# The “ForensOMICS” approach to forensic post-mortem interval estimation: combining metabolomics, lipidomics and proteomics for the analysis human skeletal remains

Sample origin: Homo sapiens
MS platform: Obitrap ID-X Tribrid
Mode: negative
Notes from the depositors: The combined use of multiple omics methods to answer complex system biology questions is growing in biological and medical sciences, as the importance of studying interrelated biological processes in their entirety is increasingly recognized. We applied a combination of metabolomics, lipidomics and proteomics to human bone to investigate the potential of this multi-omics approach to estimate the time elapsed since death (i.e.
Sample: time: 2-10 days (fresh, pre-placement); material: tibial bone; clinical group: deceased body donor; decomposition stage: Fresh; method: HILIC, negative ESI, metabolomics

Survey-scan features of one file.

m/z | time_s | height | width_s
881.633 | 496 | 1.6e5 | 20
1073.745 | 496 | 1.0e5 | 28
953.761 | 496 | 6.6e4 | 7
1075.757 | 496 | 5.3e4 | 19
901.638 | 497 | 2.2e5 | 7
1168.921 | 497 | 1.1e5 | 5
967.568 | 497 | 6.4e4 | 5
878.591 | 497 | 6.4e4 | 5
963.561 | 497 | 5.2e4 | 3
743.600 | 497 | 9.4e4 | 4
933.582 | 497 | 8.3e4 | 7
1096.883 | 498 | 2.3e5 | 5
821.571 | 498 | 1.6e5 | 6
1062.742 | 498 | 1.5e5 | 15
961.551 | 498 | 1.4e5 | 5
948.660 | 498 | 1.2e5 | 5
757.680 | 498 | 9.9e4 | 5
519.388 | 498 | 8.7e4 | 47
853.599 | 498 | 8.5e4 | 20
905.629 | 498 | 6.9e4 | 10
939.598 | 498 | 6.2e4 | 5
926.655 | 498 | 5.6e4 | 30
946.582 | 498 | 4.3e4 | 3
781.580 | 498 | 1.1e5 | 6
848.628 | 498 | 1.1e5 | 14
823.588 | 498 | 9.9e4 | 7
827.639 | 498 | 6.3e4 | 5
861.575 | 498 | 5.8e4 | 3
473.398 | 499 | 2.3e5 | 6
979.775 | 499 | 5.1e4 | 8
929.702 | 499 | 1.2e5 | 15
793.594 | 499 | 7.9e4 | 4
908.726 | 499 | 7.4e4 | 20
845.627 | 500 | 1.3e5 | 7
849.605 | 500 | 1.2e5 | 8
935.720 | 500 | 9.2e4 | 5
942.669 | 500 | 8.7e4 | 8
892.695 | 500 | 8.1e4 | 4
891.690 | 500 | 7.9e4 | 4
860.622 | 500 | 7.4e4 | 5
1089.756 | 500 | 6.8e4 | 12
873.645 | 500 | 6.5e4 | 6
536.197 | 500 | 4.1e4 | 7
1034.716 | 501 | 2.4e5 | 10
907.648 | 501 | 1.5e5 | 23
795.633 | 501 | 1.2e5 | 7
882.634 | 501 | 1.0e5 | 26
985.613 | 501 | 9.3e4 | 6
958.696 | 501 | 7.5e4 | 10
852.655 | 501 | 1.4e5 | 5
789.553 | 501 | 9.0e4 | 3
884.650 | 502 | 7.7e4 | 7
974.677 | 502 | 7.3e4 | 12
1088.757 | 502 | 6.5e4 | 13
931.645 | 502 | 6.2e4 | 8
788.609 | 502 | 5.9e4 | 9
795.928 | 502 | 4.7e4 | 4
936.725 | 502 | 4.6e4 | 12
1090.754 | 502 | 4.1e4 | 4
954.730 | 502 | 1.2e5 | 6
975.675 | 502 | 1.1e5 | 3
953.728 | 502 | 9.4e4 | 11
1194.937 | 502 | 8.3e4 | 12
929.669 | 502 | 8.1e4 | 5
1038.716 | 502 | 6.6e4 | 9
1127.714 | 502 | 5.6e4 | 27
844.634 | 502 | 5.1e4 | 21
726.384 | 502 | 4.0e4 | 6
805.578 | 503 | 2.1e5 | 6
819.611 | 503 | 6.4e4 | 5
997.770 | 503 | 6.4e4 | 8
870.638 | 503 | 4.8e4 | 3
978.691 | 503 | 1.4e5 | 24
1183.948 | 503 | 6.1e4 | 3
850.641 | 503 | 5.4e4 | 5
1069.865 | 503 | 4.2e4 | 4
814.613 | 503 | 4.1e4 | 6
873.566 | 503 | 3.9e4 | 3
1012.709 | 504 | 1.1e5 | 10
1036.726 | 504 | 7.1e4 | 4
1071.731 | 504 | 6.6e4 | 25
794.612 | 504 | 6.5e4 | 4
732.438 | 504 | 1.9e5 | 55
864.660 | 504 | 7.5e4 | 7
655.495 | 504 | 7.0e4 | 4
477.342 | 504 | 5.0e4 | 33
890.671 | 505 | 9.6e4 | 6
868.653 | 506 | 1.5e5 | 22
769.613 | 506 | 1.2e5 | 6
877.589 | 506 | 1.1e5 | 4
757.673 | 506 | 1.1e5 | 4
1037.705 | 506 | 1.1e5 | 9
744.552 | 506 | 8.7e4 | 5
962.553 | 506 | 8.6e4 | 3
967.568 | 506 | 7.6e4 | 6
1074.750 | 506 | 7.4e4 | 39
927.669 | 506 | 6.9e4 | 5
633.341 | 506 | 4.0e4 | 3
1167.920 | 506 | 1.4e5 | 6
1063.738 | 506 | 1.1e5 | 12
759.575 | 506 | 9.0e4 | 10
895.642 | 506 | 6.9e4 | 8
648.368 | 506 | 6.6e4 | 5
975.684 | 506 | 5.9e4 | 6
782.613 | 507 | 6.0e4 | 2
1029.539 | 507 | 5.2e4 | 6
778.584 | 507 | 5.0e4 | 5
463.326 | 507 | 5.0e4 | 48
900.639 | 507 | 4.9e4 | 7
1169.924 | 507 | 4.5e4 | 6
598.539 | 507 | 1.7e5 | 5
908.649 | 507 | 1.1e5 | 34
899.706 | 507 | 1.0e5 | 5
896.646 | 507 | 6.7e4 | 8
822.572 | 507 | 5.7e4 | 5
952.671 | 507 | 4.7e4 | 10
971.591 | 507 | 4.7e4 | 6
568.529 | 508 | 1.4e5 | 5
987.565 | 508 | 1.3e5 | 5
903.604 | 508 | 1.2e5 | 5
681.509 | 508 | 1.1e5 | 9
1193.936 | 508 | 9.7e4 | 7
993.584 | 508 | 8.1e4 | 6
930.699 | 508 | 7.2e4 | 6
1027.704 | 508 | 1.6e5 | 21
906.667 | 508 | 1.1e5 | 11
793.580 | 508 | 9.3e4 | 5
795.934 | 508 | 9.2e4 | 5
1064.726 | 508 | 7.4e4 | 26
870.638 | 508 | 5.3e4 | 4
874.600 | 508 | 4.0e4 | 5
932.683 | 509 | 8.4e4 | 15
819.596 | 509 | 8.3e4 | 14
1058.754 | 509 | 6.0e4 | 16
1095.686 | 509 | 4.8e4 | 4
841.650 | 510 | 1.3e5 | 6
753.546 | 510 | 9.5e4 | 28
757.559 | 510 | 8.8e4 | 8
847.580 | 510 | 8.5e4 | 7
927.663 | 510 | 6.7e4 | 5
876.623 | 510 | 6.3e4 | 8
1076.838 | 510 | 6.2e4 | 2
682.512 | 510 | 6.1e4 | 7
988.570 | 510 | 6.1e4 | 5
916.693 | 510 | 5.3e4 | 21
902.640 | 510 | 4.9e4 | 8
862.641 | 510 | 1.1e5 | 10
813.605 | 510 | 6.9e4 | 4
599.327 | 510 | 6.4e4 | 32
890.640 | 510 | 5.7e4 | 3
927.674 | 511 | 6.3e4 | 4
903.692 | 511 | 5.0e4 | 6
888.656 | 512 | 7.8e4 | 8
883.645 | 512 | 1.4e5 | 8
741.565 | 512 | 1.4e5 | 9
1038.706 | 512 | 6.6e4 | 8
890.671 | 512 | 6.4e4 | 4
832.660 | 512 | 6.2e4 | 10
704.546 | 512 | 5.1e4 | 9
780.565 | 512 | 5.0e4 | 9
726.384 | 512 | 4.7e4 | 14
1115.718 | 512 | 4.3e4 | 15
800.623 | 513 | 2.1e5 | 5
1024.734 | 513 | 1.9e5 | 31
1039.734 | 513 | 1.1e5 | 33
959.717 | 513 | 6.5e4 | 4
1003.773 | 513 | 4.7e4 | 5
977.688 | 513 | 1.9e5 | 33
1011.706 | 513 | 1.4e5 | 21
1055.734 | 513 | 1.1e5 | 32
954.688 | 513 | 1.1e5 | 16
1065.736 | 513 | 6.4e4 | 26
653.490 | 513 | 6.0e4 | 4
1075.715 | 513 | 5.4e4 | 4
840.625 | 514 | 2.1e5 | 10
852.655 | 514 | 1.5e5 | 6
649.550 | 514 | 1.3e5 | 5
564.532 | 514 | 1.0e5 | 5
708.528 | 514 | 6.1e4 | 5
767.574 | 514 | 5.9e4 | 15
794.613 | 515 | 5.6e4 | 4
881.670 | 515 | 5.4e4 | 11
452.921 | 515 | 4.5e4 | 7
707.525 | 515 | 8.0e4 | 5
643.374 | 515 | 7.6e4 | 36
1063.714 | 515 | 7.0e4 | 15
719.576 | 515 | 6.2e4 | 5
1075.832 | 515 | 5.9e4 | 17
926.654 | 515 | 5.5e4 | 5
663.518 | 515 | 4.6e4 | 6
742.568 | 516 | 7.6e4 | 10
887.664 | 516 | 5.4e4 | 10
855.612 | 516 | 4.9e4 | 16
857.671 | 516 | 1.8e5 | 10
931.682 | 516 | 1.3e5 | 6
979.752 | 516 | 1.1e5 | 10
900.708 | 516 | 4.3e4 | 6
875.683 | 517 | 2.3e5 | 6
1050.749 | 517 | 1.9e5 | 37
826.639 | 517 | 1.3e5 | 5
